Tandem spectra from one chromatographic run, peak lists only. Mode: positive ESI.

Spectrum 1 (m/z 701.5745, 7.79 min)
| m/z | relative abundance |
| --- | --- |
| 701.5701 | 100 |
| 59.0638 | 22 |
| 184.0743 | 13 |

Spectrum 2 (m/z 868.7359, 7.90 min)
| m/z | relative abundance |
| --- | --- |
| 810.6011 | 100 |
| 868.7311 | 35 |
| 184.0722 | 25 |
| 792.6712 | 19 |
| 781.5850 | 7 |
| 810.6847 | 5 |
| 612.6189 | 5 |
| 783.5616 | 4 |
| 185.0762 | 4 |
| 786.5756 | 4 |

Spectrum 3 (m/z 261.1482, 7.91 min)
| m/z | relative abundance |
| --- | --- |
| 98.9768 | 100 |
| 159.0307 | 34 |
| 140.0024 | 28 |
| 141.0062 | 25 |
| 201.1039 | 22 |
| 158.9956 | 20 |
| 201.0667 | 19 |
| 160.0350 | 17 |
| 82.9990 | 14 |
| 141.0350 | 14 |

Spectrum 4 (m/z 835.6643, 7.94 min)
| m/z | relative abundance |
| --- | --- |
| 835.6551 | 100 |
| 776.5930 | 17 |
| 652.6000 | 11 |
| 184.0731 | 7 |
| 748.6220 | 2 |
| 832.9697 | 1 |
| 185.0748 | 1 |

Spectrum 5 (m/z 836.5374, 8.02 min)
| m/z | relative abundance |
| --- | --- |
| 777.5967 | 100 |
| 651.5327 | 93 |
| 653.6011 | 58 |
| 184.0718 | 34 |
| 695.5044 | 15 |
| 749.6301 | 12 |
| 776.5972 | 8 |
| 652.6152 | 5 |
| 185.0779 | 5 |
| 652.5901 | 4 |

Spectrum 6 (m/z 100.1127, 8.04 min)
| m/z | relative abundance |
| --- | --- |
| 55.0570 | 100 |
| 100.1139 | 99 |
| 83.0871 | 76 |
| 58.0703 | 8 |
| 55.0795 | 3 |
| 53.0405 | 3 |

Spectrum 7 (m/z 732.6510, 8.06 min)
| m/z | relative abundance |
| --- | --- |
| 732.6401 | 100 |
| 88.1136 | 52 |
| 184.0723 | 49 |
| 591.5743 | 13 |
| 313.2737 | 5 |
| 420.3239 | 4 |
| 88.0772 | 4 |
| 340.2974 | 4 |
| 341.3137 | 4 |
| 341.2976 | 4 |

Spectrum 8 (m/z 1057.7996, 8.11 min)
| m/z | relative abundance |
| --- | --- |
| 667.5245 | 100 |
| 998.6109 | 43 |
| 1057.7942 | 18 |
| 874.6126 | 6 |
| 413.2663 | 5 |
| 1018.7337 | 4 |
| 997.5977 | 3 |
| 1040.7218 | 2 |
| 1054.2875 | 2 |

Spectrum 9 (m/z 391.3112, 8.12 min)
| m/z | relative abundance |
| --- | --- |
| 149.0233 | 100 |
| 167.0337 | 13 |
| 279.1601 | 7 |
| 71.0875 | 3 |
| 113.1327 | 2 |

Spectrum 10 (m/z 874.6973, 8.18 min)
| m/z | relative abundance |
| --- | --- |
| 816.6463 | 100 |
| 689.6429 | 51 |
| 184.0728 | 10 |

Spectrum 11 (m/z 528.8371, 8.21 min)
| m/z | relative abundance |
| --- | --- |
| 367.1944 | 100 |
| 528.8419 | 55 |
| 507.3511 | 32 |
| 162.9469 | 2 |

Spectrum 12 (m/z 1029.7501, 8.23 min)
| m/z | relative abundance |
| --- | --- |
| 1018.7261 | 100 |
| 981.6371 | 13 |
| 1019.7270 | 11 |
| 857.6389 | 10 |
| 184.0723 | 6 |

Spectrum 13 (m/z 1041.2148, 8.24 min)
| m/z | relative abundance |
| --- | --- |
| 857.6409 | 100 |
| 981.6343 | 80 |
| 982.6345 | 49 |
| 858.6436 | 41 |
| 1041.2119 | 18 |
| 835.6568 | 6 |
| 1037.3994 | 2 |

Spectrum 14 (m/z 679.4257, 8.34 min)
| m/z | relative abundance |
| --- | --- |
| 511.2440 | 100 |
| 679.4221 | 70 |
| 567.3049 | 25 |
| 623.3663 | 22 |
| 455.1766 | 18 |
| 623.3433 | 8 |
| 399.1052 | 7 |
| 567.3382 | 6 |
| 623.3945 | 3 |
| 619.4600 | 3 |

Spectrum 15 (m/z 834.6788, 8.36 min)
| m/z | relative abundance |
| --- | --- |
| 834.6711 | 100 |
| 184.0735 | 26 |
| 693.6187 | 1 |
| 832.0037 | 1 |
| 831.9237 | 1 |

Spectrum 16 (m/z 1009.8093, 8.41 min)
| m/z | relative abundance |
| --- | --- |
| 413.2658 | 100 |
| 619.5283 | 69 |
| 949.5571 | 5 |
| 429.2350 | 4 |
| 922.6680 | 3 |
| 913.6495 | 2 |
| 992.8000 | 2 |
| 949.6525 | 2 |

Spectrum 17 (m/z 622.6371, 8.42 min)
| m/z | relative abundance |
| --- | --- |
| 604.6036 | 100 |
| 264.2693 | 51 |
| 586.5932 | 13 |
| 282.2806 | 8 |
| 292.3006 | 5 |
| 252.2691 | 5 |
| 574.5949 | 3 |

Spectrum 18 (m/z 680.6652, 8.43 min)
| m/z | relative abundance |
| --- | --- |
| 680.6666 | 100 |
| 663.4493 | 23 |
| 59.0632 | 14 |
| 607.3950 | 6 |
| 495.2639 | 4 |
| 551.3271 | 4 |
| 604.5992 | 4 |
| 264.2691 | 2 |
| 439.2017 | 1 |
| 622.6224 | 1 |

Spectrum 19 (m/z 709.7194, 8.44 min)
| m/z | relative abundance |
| --- | --- |
| 709.7144 | 100 |
| 88.1138 | 27 |
| 604.6022 | 15 |
| 622.6127 | 6 |
| 264.2680 | 3 |
| 586.5869 | 1 |
| 59.0638 | 1 |
| 632.6292 | 1 |
| 664.4516 | 1 |
| 692.5974 | 1 |

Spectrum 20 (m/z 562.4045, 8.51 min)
| m/z | relative abundance |
| --- | --- |
| 562.3994 | 100 |
| 88.1135 | 28 |
| 545.3369 | 12 |

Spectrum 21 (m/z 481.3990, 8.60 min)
| m/z | relative abundance |
| --- | --- |
| 481.3962 | 100 |
| 88.1123 | 53 |
| 89.1150 | 18 |
| 132.1365 | 9 |
| 420.9691 | 9 |
| 256.9985 | 8 |
| 132.1458 | 7 |
| 463.2906 | 7 |
| 421.1964 | 6 |
| 59.0643 | 6 |

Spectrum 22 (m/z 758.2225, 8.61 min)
| m/z | relative abundance |
| --- | --- |
| 758.2194 | 100 |
| 281.0497 | 15 |
| 503.1036 | 11 |
| 184.0730 | 11 |
| 355.0670 | 10 |
| 429.0902 | 9 |
| 341.0191 | 7 |
| 415.0419 | 5 |
| 221.0852 | 4 |
| 699.4791 | 3 |

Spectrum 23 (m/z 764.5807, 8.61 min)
| m/z | relative abundance |
| --- | --- |
| 623.4999 | 100 |
| 184.0732 | 72 |
| 579.5310 | 40 |
| 185.0764 | 22 |
| 102.1275 | 14 |
| 706.5391 | 12 |
| 186.0769 | 9 |
| 762.1816 | 4 |

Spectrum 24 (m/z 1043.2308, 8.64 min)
| m/z | relative abundance |
| --- | --- |
| 859.6561 | 100 |
| 983.6475 | 78 |
| 984.6617 | 34 |
| 860.6591 | 26 |
| 1020.7439 | 19 |
| 1021.7487 | 13 |
| 1043.2255 | 10 |
| 1022.7476 | 8 |
| 837.6712 | 5 |
| 184.0743 | 3 |

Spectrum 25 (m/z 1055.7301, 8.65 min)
| m/z | relative abundance |
| --- | --- |
| 1046.7562 | 100 |
| 1047.7617 | 96 |
| 1042.7241 | 55 |
| 997.7526 | 13 |
| 1009.6659 | 7 |
| 184.0738 | 7 |
| 983.6550 | 5 |
| 859.6598 | 5 |
| 885.6713 | 5 |
| 1043.7222 | 4 |

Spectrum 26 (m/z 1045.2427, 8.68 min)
| m/z | relative abundance |
| --- | --- |
| 1042.7212 | 100 |
| 1020.7408 | 98 |
| 1043.7216 | 91 |
| 1021.7471 | 75 |
| 1045.2357 | 60 |
| 184.0729 | 18 |
| 861.6661 | 16 |
| 985.6573 | 11 |
| 1009.6658 | 10 |
| 859.6649 | 10 |

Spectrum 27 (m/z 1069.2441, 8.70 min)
| m/z | relative abundance |
| --- | --- |
| 885.6727 | 100 |
| 1009.6651 | 92 |
| 1010.6649 | 44 |
| 1069.2367 | 42 |
| 886.6741 | 36 |
| 863.6918 | 7 |

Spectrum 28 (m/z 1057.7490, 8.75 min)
| m/z | relative abundance |
| --- | --- |
| 1046.7562 | 100 |
| 1057.7454 | 28 |
| 1009.6667 | 9 |
| 885.6717 | 7 |
| 184.0734 | 4 |
| 1047.7562 | 4 |

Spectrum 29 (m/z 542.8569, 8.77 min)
| m/z | relative abundance |
| --- | --- |
| 367.1941 | 100 |
| 542.8555 | 57 |
| 535.3828 | 33 |

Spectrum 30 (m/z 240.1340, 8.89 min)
| m/z | relative abundance |
| --- | --- |
| 127.0869 | 100 |
| 85.0415 | 42 |
| 223.1178 | 27 |
| 195.1240 | 27 |
| 198.0940 | 22 |
| 164.0756 | 16 |
| 149.0247 | 12 |
| 198.1246 | 9 |
| 198.0806 | 7 |
| 84.0826 | 4 |

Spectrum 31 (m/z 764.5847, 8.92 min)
| m/z | relative abundance |
| --- | --- |
| 623.5022 | 100 |
| 184.0733 | 54 |
| 579.5349 | 46 |
| 185.0763 | 16 |
| 102.1282 | 16 |
| 186.0764 | 7 |
| 706.5401 | 7 |
| 649.5204 | 3 |
| 411.3082 | 3 |

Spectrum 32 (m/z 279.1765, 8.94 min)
| m/z | relative abundance |
| --- | --- |
| 98.9757 | 100 |
| 159.0326 | 65 |
| 149.0219 | 57 |
| 158.9959 | 42 |
| 201.0459 | 24 |
| 219.0540 | 20 |
| 219.0905 | 13 |
| 88.1123 | 6 |
| 205.0853 | 5 |
| 121.0284 | 3 |

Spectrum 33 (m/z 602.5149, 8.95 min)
| m/z | relative abundance |
| --- | --- |
| 602.5191 | 100 |
| 88.1123 | 29 |
| 212.1158 | 4 |
| 529.4813 | 3 |
| 212.1370 | 3 |
| 385.3195 | 2 |
| 537.2718 | 2 |
| 416.2670 | 2 |
| 585.5410 | 1 |
| 567.3005 | 1 |

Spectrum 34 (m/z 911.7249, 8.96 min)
| m/z | relative abundance |
| --- | --- |
| 911.7220 | 100 |
| 726.5538 | 10 |
| 810.5894 | 7 |
| 894.7108 | 4 |
| 59.0627 | 3 |
| 694.5297 | 3 |
| 754.5352 | 3 |
| 786.3229 | 2 |
| 826.5695 | 2 |
| 725.5596 | 2 |

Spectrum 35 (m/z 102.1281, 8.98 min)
| m/z | relative abundance |
| --- | --- |
| 102.1294 | 100 |
| 60.0842 | 46 |
| 60.0477 | 40 |
| 58.0686 | 6 |
| 74.0990 | 3 |
| 57.0740 | 1 |
| 72.0823 | 1 |
| 59.8990 | 1 |
| 53.0058 | 1 |
| 84.0845 | 1 |

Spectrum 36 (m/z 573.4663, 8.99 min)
| m/z | relative abundance |
| --- | --- |
| 573.4720 | 100 |
| 543.3555 | 29 |
| 367.1920 | 28 |
| 59.0630 | 20 |
| 368.1989 | 15 |
| 550.3212 | 9 |
| 543.8607 | 9 |
| 535.3808 | 4 |
| 536.4032 | 4 |
| 551.3284 | 3 |

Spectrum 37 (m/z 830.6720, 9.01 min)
| m/z | relative abundance |
| --- | --- |
| 830.6686 | 100 |
| 689.6423 | 73 |
| 132.1372 | 8 |
| 184.0718 | 8 |
| 647.4912 | 4 |
| 771.4998 | 4 |
| 787.4640 | 3 |
| 771.4633 | 3 |
| 723.3259 | 2 |

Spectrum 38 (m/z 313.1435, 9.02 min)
| m/z | relative abundance |
| --- | --- |
| 149.0228 | 100 |
| 91.0551 | 76 |
| 205.0847 | 23 |
| 296.1942 | 12 |
| 88.1145 | 8 |
| 296.2094 | 8 |
| 121.0298 | 8 |
| 253.1644 | 4 |
| 65.0406 | 3 |
| 239.0711 | 2 |

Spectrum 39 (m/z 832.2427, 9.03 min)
| m/z | relative abundance |
| --- | --- |
| 832.2402 | 100 |
| 355.0699 | 20 |
| 281.0490 | 8 |
| 184.0737 | 4 |
| 221.0812 | 4 |
| 429.0875 | 4 |
| 415.0428 | 2 |
| 266.9990 | 2 |
| 503.1128 | 2 |
| 295.1031 | 2 |

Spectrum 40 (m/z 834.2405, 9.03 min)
| m/z | relative abundance |
| --- | --- |
| 834.2366 | 100 |
| 184.0731 | 66 |
| 355.0687 | 8 |
| 357.0638 | 7 |
| 356.0730 | 5 |
| 281.0470 | 3 |

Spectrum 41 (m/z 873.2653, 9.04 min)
| m/z | relative abundance |
| --- | --- |
| 873.2749 | 100 |
| 786.6026 | 16 |
| 184.0723 | 12 |
| 687.6622 | 6 |
| 720.5306 | 5 |
| 59.0645 | 4 |
| 815.6926 | 4 |
| 185.0768 | 4 |
| 688.6259 | 3 |
| 688.6711 | 2 |

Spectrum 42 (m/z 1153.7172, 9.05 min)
| m/z | relative abundance |
| --- | --- |
| 1153.7202 | 100 |
| 1068.7356 | 37 |
| 1071.7561 | 7 |
| 1009.6654 | 6 |
| 1022.7596 | 3 |
| 885.6691 | 3 |
| 1070.7683 | 1 |
| 502.3106 | 1 |

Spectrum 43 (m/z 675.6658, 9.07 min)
| m/z | relative abundance |
| --- | --- |
| 640.6288 | 100 |
| 360.3528 | 20 |
| 675.6647 | 12 |
| 658.6411 | 2 |

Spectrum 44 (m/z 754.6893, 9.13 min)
| m/z | relative abundance |
| --- | --- |
| 754.6851 | 100 |
| 88.1124 | 17 |
| 695.4767 | 7 |
| 613.5458 | 5 |
| 695.4455 | 4 |
| 363.2819 | 3 |
| 695.5241 | 3 |
| 571.4782 | 3 |
| 549.4935 | 3 |
| 613.5721 | 3 |

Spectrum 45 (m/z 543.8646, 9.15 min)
| m/z | relative abundance |
| --- | --- |
| 367.1936 | 100 |
| 543.8668 | 47 |
| 537.3934 | 30 |
| 368.2030 | 4 |
| 163.0101 | 2 |

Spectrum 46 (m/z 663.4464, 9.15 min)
| m/z | relative abundance |
| --- | --- |
| 663.4510 | 100 |
| 607.3796 | 16 |
| 495.2731 | 15 |
| 607.4054 | 14 |
| 551.3220 | 14 |
| 551.3385 | 6 |
| 495.2484 | 6 |
| 383.1474 | 5 |
| 576.4334 | 4 |
| 439.2015 | 4 |

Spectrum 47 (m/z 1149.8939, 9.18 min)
| m/z | relative abundance |
| --- | --- |
| 1048.7720 | 100 |
| 1149.8853 | 13 |
| 184.0733 | 3 |

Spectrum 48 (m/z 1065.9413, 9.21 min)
| m/z | relative abundance |
| --- | --- |
| 391.2847 | 100 |
| 640.6295 | 85 |
| 1065.9447 | 38 |
| 675.6658 | 30 |
| 149.0233 | 13 |
| 279.1606 | 6 |
| 360.3510 | 5 |
| 167.0332 | 4 |
| 658.6365 | 4 |
| 261.1491 | 4 |

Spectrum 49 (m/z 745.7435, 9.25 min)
| m/z | relative abundance |
| --- | --- |
| 745.7386 | 100 |
| 88.1131 | 45 |
| 88.0773 | 2 |
| 184.0722 | 2 |
| 630.5614 | 1 |

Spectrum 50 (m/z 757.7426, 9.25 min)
| m/z | relative abundance |
| --- | --- |
| 757.7436 | 100 |
| 100.1129 | 30 |
| 697.5901 | 10 |
| 698.4816 | 5 |
| 338.2447 | 3 |
| 574.4896 | 3 |
| 337.2433 | 3 |
| 83.0871 | 2 |
| 552.5056 | 1 |
| 696.5905 | 1 |

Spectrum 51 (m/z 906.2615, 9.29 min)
| m/z | relative abundance |
| --- | --- |
| 906.2593 | 100 |
| 429.0896 | 16 |
| 355.0702 | 11 |
| 341.0199 | 5 |
| 281.0524 | 3 |
| 221.0851 | 3 |
| 503.1070 | 2 |
| 267.0029 | 1 |
| 577.1345 | 1 |
| 415.0396 | 1 |

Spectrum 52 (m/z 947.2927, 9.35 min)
| m/z | relative abundance |
| --- | --- |
| 947.2878 | 100 |
| 184.0735 | 11 |
| 59.0631 | 3 |
| 944.2651 | 1 |
| 895.7061 | 1 |
| 896.6989 | 1 |
| 943.6848 | 1 |

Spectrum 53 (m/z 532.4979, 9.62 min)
| m/z | relative abundance |
| --- | --- |
| 515.4126 | 100 |
| 532.4945 | 90 |
| 329.2145 | 36 |
| 143.0158 | 27 |
| 515.3536 | 7 |
| 123.1179 | 5 |
| 115.0215 | 4 |
| 403.2352 | 3 |
| 161.0256 | 3 |
| 55.0212 | 3 |

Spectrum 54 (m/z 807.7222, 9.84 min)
| m/z | relative abundance |
| --- | --- |
| 807.7141 | 100 |
| 184.0732 | 91 |
| 185.0767 | 12 |
| 535.4748 | 8 |
| 772.6633 | 7 |
| 536.4627 | 7 |
| 720.5596 | 5 |
| 548.4728 | 5 |
| 536.4832 | 4 |
| 59.0628 | 4 |

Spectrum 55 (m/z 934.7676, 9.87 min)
| m/z | relative abundance |
| --- | --- |
| 749.4312 | 100 |
| 849.6921 | 91 |
| 731.4320 | 79 |
| 874.5581 | 77 |
| 693.3555 | 69 |
| 857.6836 | 63 |
| 637.2902 | 58 |
| 917.7736 | 55 |
| 805.4829 | 55 |
| 874.6040 | 53 |

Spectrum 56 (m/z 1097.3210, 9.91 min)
| m/z | relative abundance |
| --- | --- |
| 1097.3175 | 100 |
| 59.0624 | 2 |
| 913.7018 | 2 |
| 1093.7805 | 1 |
| 1038.7145 | 1 |
| 914.7135 | 1 |
| 1038.7390 | 1 |

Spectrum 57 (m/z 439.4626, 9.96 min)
| m/z | relative abundance |
| --- | --- |
| 88.1136 | 100 |
| 439.4590 | 66 |
| 352.3515 | 47 |
| 422.3632 | 34 |
| 197.0789 | 21 |
| 240.1556 | 21 |
| 338.1913 | 18 |
| 366.2204 | 13 |
| 102.1270 | 13 |
| 296.2019 | 12 |

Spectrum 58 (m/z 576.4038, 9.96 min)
| m/z | relative abundance |
| --- | --- |
| 576.4103 | 100 |
| 559.3840 | 17 |
| 88.1179 | 8 |
| 102.1255 | 5 |
| 559.3991 | 5 |
| 233.1847 | 4 |
| 277.2221 | 3 |
| 433.3900 | 3 |
| 165.0913 | 3 |
| 186.1533 | 2 |

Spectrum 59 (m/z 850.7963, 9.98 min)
| m/z | relative abundance |
| --- | --- |
| 763.5991 | 100 |
| 815.6553 | 73 |
| 799.6321 | 47 |
| 762.5920 | 22 |
| 833.6791 | 17 |
| 799.6021 | 14 |
| 785.6219 | 13 |
| 547.3480 | 13 |
| 815.7158 | 9 |
| 184.0744 | 9 |

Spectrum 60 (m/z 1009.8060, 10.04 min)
| m/z | relative abundance |
| --- | --- |
| 1009.8005 | 100 |
| 949.7274 | 4 |
| 950.7215 | 3 |
| 951.7232 | 3 |
| 951.7499 | 3 |
| 949.5806 | 3 |
| 950.7512 | 2 |
| 998.7836 | 1 |
| 59.0639 | 1 |
| 927.7491 | 1 |

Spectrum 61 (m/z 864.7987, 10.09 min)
| m/z | relative abundance |
| --- | --- |
| 864.8024 | 100 |
| 88.1136 | 15 |
| 806.5704 | 15 |
| 782.5583 | 11 |
| 763.5995 | 8 |
| 184.0730 | 7 |
| 679.5623 | 6 |
| 847.7385 | 6 |
| 829.7785 | 5 |
| 726.7101 | 5 |

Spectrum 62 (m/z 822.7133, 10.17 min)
| m/z | relative abundance |
| --- | --- |
| 549.4833 | 100 |
| 551.4987 | 72 |
| 550.4902 | 44 |
| 735.5763 | 42 |
| 577.5165 | 31 |
| 523.4714 | 29 |
| 477.4460 | 20 |
| 548.4803 | 19 |
| 563.5038 | 12 |
| 535.4670 | 10 |

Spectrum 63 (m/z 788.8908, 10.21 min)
| m/z | relative abundance |
| --- | --- |
| 788.8952 | 100 |
| 184.0733 | 56 |

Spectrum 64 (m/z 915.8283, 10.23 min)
| m/z | relative abundance |
| --- | --- |
| 611.8786 | 100 |
| 612.8847 | 73 |
| 610.8678 | 52 |
| 904.7417 | 29 |
| 59.0632 | 25 |
| 613.8877 | 23 |
| 609.8727 | 14 |
| 855.7621 | 11 |
| 857.6707 | 10 |
| 88.1149 | 9 |

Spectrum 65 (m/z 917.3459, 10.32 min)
| m/z | relative abundance |
| --- | --- |
| 917.3438 | 100 |
| 612.8845 | 67 |
| 613.8916 | 46 |
| 611.8787 | 9 |
| 614.8957 | 5 |

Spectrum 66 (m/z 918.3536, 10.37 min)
| m/z | relative abundance |
| --- | --- |
| 918.3502 | 100 |
| 613.8909 | 93 |
| 612.8851 | 26 |
| 614.8990 | 26 |
| 915.4173 | 3 |
| 611.9357 | 3 |
| 615.8945 | 3 |

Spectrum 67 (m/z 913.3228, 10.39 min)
| m/z | relative abundance |
| --- | --- |
| 913.3187 | 100 |
| 609.8661 | 44 |
| 608.8597 | 39 |
| 610.8715 | 36 |
| 611.8787 | 26 |
| 612.8845 | 17 |
| 613.8907 | 8 |
| 607.8540 | 4 |
| 910.4083 | 1 |
| 614.8956 | 1 |

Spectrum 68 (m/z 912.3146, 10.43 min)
| m/z | relative abundance |
| --- | --- |
| 912.3144 | 100 |
| 608.8616 | 29 |
| 609.8672 | 27 |
| 607.8549 | 26 |
| 610.8736 | 21 |
| 611.8800 | 15 |
| 612.8846 | 9 |
| 613.8907 | 4 |
| 606.8475 | 3 |
| 909.3992 | 1 |

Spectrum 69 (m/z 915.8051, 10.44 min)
| m/z | relative abundance |
| --- | --- |
| 611.8795 | 100 |
| 612.8854 | 77 |
| 610.8732 | 55 |
| 613.8904 | 31 |
| 915.8074 | 10 |
| 609.8662 | 6 |
| 614.8941 | 4 |

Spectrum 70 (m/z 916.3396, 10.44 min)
| m/z | relative abundance |
| --- | --- |
| 916.3383 | 100 |
| 611.8782 | 58 |
| 612.8848 | 55 |
| 613.8909 | 29 |
| 610.8730 | 10 |
| 614.8944 | 4 |
| 913.4072 | 2 |

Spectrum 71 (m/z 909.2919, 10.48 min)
| m/z | relative abundance |
| --- | --- |
| 909.2988 | 100 |
| 605.8402 | 15 |
| 606.8488 | 11 |
| 608.8619 | 11 |
| 607.8569 | 10 |
| 609.8669 | 9 |
| 604.8337 | 9 |
| 610.8748 | 6 |
| 579.5215 | 6 |
| 905.7604 | 5 |

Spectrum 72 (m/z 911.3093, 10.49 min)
| m/z | relative abundance |
| --- | --- |
| 911.3051 | 100 |
| 607.8516 | 16 |
| 608.8614 | 14 |
| 606.8466 | 13 |
| 609.8667 | 12 |
| 610.8741 | 10 |
| 611.8820 | 7 |
| 829.7251 | 4 |
| 612.8882 | 2 |
| 613.8981 | 2 |

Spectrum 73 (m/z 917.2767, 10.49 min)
| m/z | relative abundance |
| --- | --- |
| 612.8854 | 100 |
| 613.8922 | 57 |
| 611.8773 | 10 |
| 614.8964 | 5 |

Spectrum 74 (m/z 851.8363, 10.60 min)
| m/z | relative abundance |
| --- | --- |
| 578.5219 | 100 |
| 577.5171 | 49 |
| 552.5051 | 48 |
| 551.5013 | 26 |
| 580.5372 | 17 |
| 550.4908 | 13 |
| 579.5333 | 7 |
| 549.4873 | 7 |
| 606.5519 | 2 |
| 816.6664 | 2 |

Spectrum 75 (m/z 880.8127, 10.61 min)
| m/z | relative abundance |
| --- | --- |
| 880.8112 | 100 |
| 579.5239 | 11 |
| 580.5323 | 9 |
| 606.5396 | 8 |
| 578.5175 | 7 |
| 577.5137 | 7 |
| 605.5399 | 6 |
| 695.5089 | 5 |
| 607.5472 | 5 |
| 581.5375 | 5 |

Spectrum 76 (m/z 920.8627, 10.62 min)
| m/z | relative abundance |
| --- | --- |
| 920.8561 | 100 |
| 885.8223 | 14 |
| 782.7612 | 6 |
| 88.1133 | 5 |
| 184.0752 | 4 |
| 903.8360 | 3 |
| 797.7811 | 3 |
| 799.7971 | 2 |
| 789.5954 | 2 |
| 781.7621 | 2 |

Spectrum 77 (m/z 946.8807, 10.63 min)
| m/z | relative abundance |
| --- | --- |
| 946.8675 | 100 |
| 88.1127 | 10 |
| 643.9386 | 7 |
| 642.9172 | 6 |
| 610.8718 | 3 |
| 184.0716 | 3 |
| 641.9213 | 3 |
| 644.9458 | 3 |
| 611.8838 | 2 |
| 612.8948 | 2 |

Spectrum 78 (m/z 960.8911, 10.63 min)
| m/z | relative abundance |
| --- | --- |
| 925.7888 | 100 |
| 943.8034 | 100 |
| 102.1275 | 24 |
| 673.5148 | 14 |
| 691.5148 | 14 |
| 942.9092 | 12 |
| 828.6532 | 11 |
| 615.5822 | 9 |
| 907.7703 | 8 |
| 673.4911 | 8 |

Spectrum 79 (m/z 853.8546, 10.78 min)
| m/z | relative abundance |
| --- | --- |
| 580.5374 | 100 |
| 552.5066 | 61 |
| 579.5342 | 51 |
| 551.5029 | 35 |
| 566.5222 | 5 |
| 565.5189 | 2 |

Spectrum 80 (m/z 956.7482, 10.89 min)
| m/z | relative abundance |
| --- | --- |
| 871.7729 | 100 |
| 956.7486 | 93 |
| 874.7832 | 5 |
| 655.5633 | 3 |
| 601.5184 | 3 |
| 939.8364 | 3 |

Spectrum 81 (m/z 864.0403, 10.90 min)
| m/z | relative abundance |
| --- | --- |
| 590.5558 | 100 |
| 564.5432 | 54 |
| 589.5525 | 33 |
| 563.5393 | 27 |
| 846.8027 | 25 |
| 578.5227 | 20 |
| 577.5146 | 7 |
| 592.5731 | 4 |
| 762.5952 | 4 |
| 827.8186 | 3 |

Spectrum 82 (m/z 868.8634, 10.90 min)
| m/z | relative abundance |
| --- | --- |
| 581.5402 | 100 |
| 580.5374 | 96 |
| 579.5343 | 36 |

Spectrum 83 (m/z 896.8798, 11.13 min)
| m/z | relative abundance |
| --- | --- |
| 609.5706 | 100 |
| 608.5670 | 89 |
| 580.5364 | 42 |
| 581.5416 | 41 |
| 607.5638 | 20 |
| 579.5317 | 16 |

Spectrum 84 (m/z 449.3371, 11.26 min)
| m/z | relative abundance |
| --- | --- |
| 449.3389 | 100 |
| 59.0628 | 54 |
| 102.1287 | 2 |
| 88.1143 | 1 |

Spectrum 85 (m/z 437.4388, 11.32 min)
| m/z | relative abundance |
| --- | --- |
| 88.1134 | 100 |
| 377.1992 | 18 |
| 350.3431 | 15 |
| 392.2880 | 14 |
| 377.2465 | 11 |
| 149.0236 | 10 |
| 256.9667 | 8 |
| 102.1282 | 6 |
| 350.2211 | 5 |
| 150.0270 | 5 |

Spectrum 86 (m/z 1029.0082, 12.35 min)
| m/z | relative abundance |
| --- | --- |
| 701.6801 | 100 |
| 673.6505 | 14 |
| 1011.9692 | 12 |
| 659.5995 | 10 |
| 645.6202 | 4 |
| 687.6313 | 3 |

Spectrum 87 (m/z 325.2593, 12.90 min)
| m/z | relative abundance |
| --- | --- |
| 88.1133 | 100 |
| 325.2601 | 68 |
| 238.1556 | 21 |
| 242.1871 | 13 |
| 264.9956 | 9 |
| 223.1075 | 9 |
| 196.1455 | 6 |
| 208.1703 | 6 |
| 224.1070 | 5 |
| 308.2616 | 4 |

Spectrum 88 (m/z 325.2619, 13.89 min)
| m/z | relative abundance |
| --- | --- |
| 88.1135 | 100 |
| 325.2621 | 71 |
| 238.1552 | 16 |
| 242.1878 | 12 |
| 264.9924 | 10 |
| 224.1102 | 8 |
| 223.1088 | 7 |
| 283.1722 | 7 |
| 224.1754 | 4 |
| 208.1689 | 4 |

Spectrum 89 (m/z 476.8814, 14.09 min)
| m/z | relative abundance |
| --- | --- |
| 398.8469 | 100 |
| 345.0932 | 85 |
| 416.9762 | 65 |
| 356.9476 | 47 |
| 263.0161 | 44 |
| 398.9665 | 36 |
| 391.0002 | 36 |
| 88.1142 | 34 |
| 347.9912 | 34 |
| 128.9534 | 34 |

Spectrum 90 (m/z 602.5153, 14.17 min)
| m/z | relative abundance |
| --- | --- |
| 602.5144 | 100 |
| 88.1131 | 34 |
| 212.1174 | 8 |
| 417.2602 | 4 |
| 525.2154 | 3 |
| 537.2530 | 2 |
| 555.2823 | 1 |
| 542.9328 | 1 |
| 133.0859 | 1 |
| 102.1290 | 1 |

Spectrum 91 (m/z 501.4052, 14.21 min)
| m/z | relative abundance |
| --- | --- |
| 501.4059 | 100 |
| 88.1133 | 24 |
| 102.1279 | 12 |
| 413.2675 | 9 |
| 111.0930 | 3 |
| 440.9568 | 3 |
| 441.1554 | 3 |
| 484.3417 | 2 |
| 466.2881 | 2 |
| 441.1021 | 1 |

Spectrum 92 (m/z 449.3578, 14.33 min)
| m/z | relative abundance |
| --- | --- |
| 59.0632 | 100 |
| 102.1288 | 4 |

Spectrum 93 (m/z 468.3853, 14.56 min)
| m/z | relative abundance |
| --- | --- |
| 468.3905 | 100 |
| 283.1754 | 49 |
| 451.3648 | 15 |
| 133.0847 | 8 |
| 88.1134 | 6 |
| 89.0610 | 5 |
| 177.1107 | 4 |
| 102.1278 | 3 |
| 433.3462 | 2 |
| 239.1495 | 1 |

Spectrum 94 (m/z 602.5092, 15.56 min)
| m/z | relative abundance |
| --- | --- |
| 602.5139 | 100 |
| 88.1133 | 31 |
| 212.1180 | 8 |
| 525.2141 | 3 |
| 413.2672 | 2 |
| 537.2544 | 1 |
| 417.2513 | 1 |
| 416.2630 | 1 |
| 384.3219 | 1 |
| 441.3850 | 1 |

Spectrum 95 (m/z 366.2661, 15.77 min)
| m/z | relative abundance |
| --- | --- |
| 279.0932 | 100 |
| 88.1124 | 64 |
| 366.2635 | 21 |
| 201.0450 | 10 |
| 223.1087 | 3 |

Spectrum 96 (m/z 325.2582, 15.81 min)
| m/z | relative abundance |
| --- | --- |
| 88.1131 | 100 |
| 325.2615 | 71 |
| 238.1544 | 18 |
| 264.9917 | 13 |
| 242.1873 | 8 |
| 223.1074 | 7 |
| 208.1723 | 6 |
| 308.2571 | 5 |
| 283.1695 | 5 |
| 84.0816 | 5 |

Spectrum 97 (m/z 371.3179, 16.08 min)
| m/z | relative abundance |
| --- | --- |
| 88.1125 | 100 |
| 59.0631 | 81 |
| 355.0702 | 69 |
| 354.2179 | 61 |
| 102.1307 | 50 |
| 129.0550 | 48 |
| 266.9923 | 37 |
| 354.3701 | 31 |
| 277.1785 | 28 |
| 89.1172 | 24 |

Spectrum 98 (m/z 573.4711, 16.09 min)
| m/z | relative abundance |
| --- | --- |
| 573.4659 | 100 |
| 59.0631 | 18 |
| 513.1853 | 7 |
| 453.1813 | 4 |
| 415.2609 | 4 |
| 384.3003 | 3 |
| 513.2469 | 3 |
| 556.4133 | 3 |
| 413.2658 | 2 |
| 539.2426 | 2 |

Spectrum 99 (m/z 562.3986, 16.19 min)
| m/z | relative abundance |
| --- | --- |
| 562.4000 | 100 |
| 88.1127 | 19 |
| 482.3925 | 3 |
| 102.1267 | 2 |
| 502.2255 | 2 |
| 502.1021 | 1 |
| 502.1251 | 1 |
| 465.3774 | 1 |

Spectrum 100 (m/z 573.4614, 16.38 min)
| m/z | relative abundance |
| --- | --- |
| 573.4652 | 100 |
| 59.0628 | 19 |
| 415.2717 | 3 |
| 453.1777 | 3 |
| 513.2375 | 2 |
| 356.2861 | 2 |
| 384.3310 | 2 |
| 556.4308 | 2 |
| 88.1122 | 1 |
| 513.2679 | 1 |

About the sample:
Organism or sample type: Mus musculus
Material: retina
Genotype: db/m
Health: control
Enos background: +/+
Study: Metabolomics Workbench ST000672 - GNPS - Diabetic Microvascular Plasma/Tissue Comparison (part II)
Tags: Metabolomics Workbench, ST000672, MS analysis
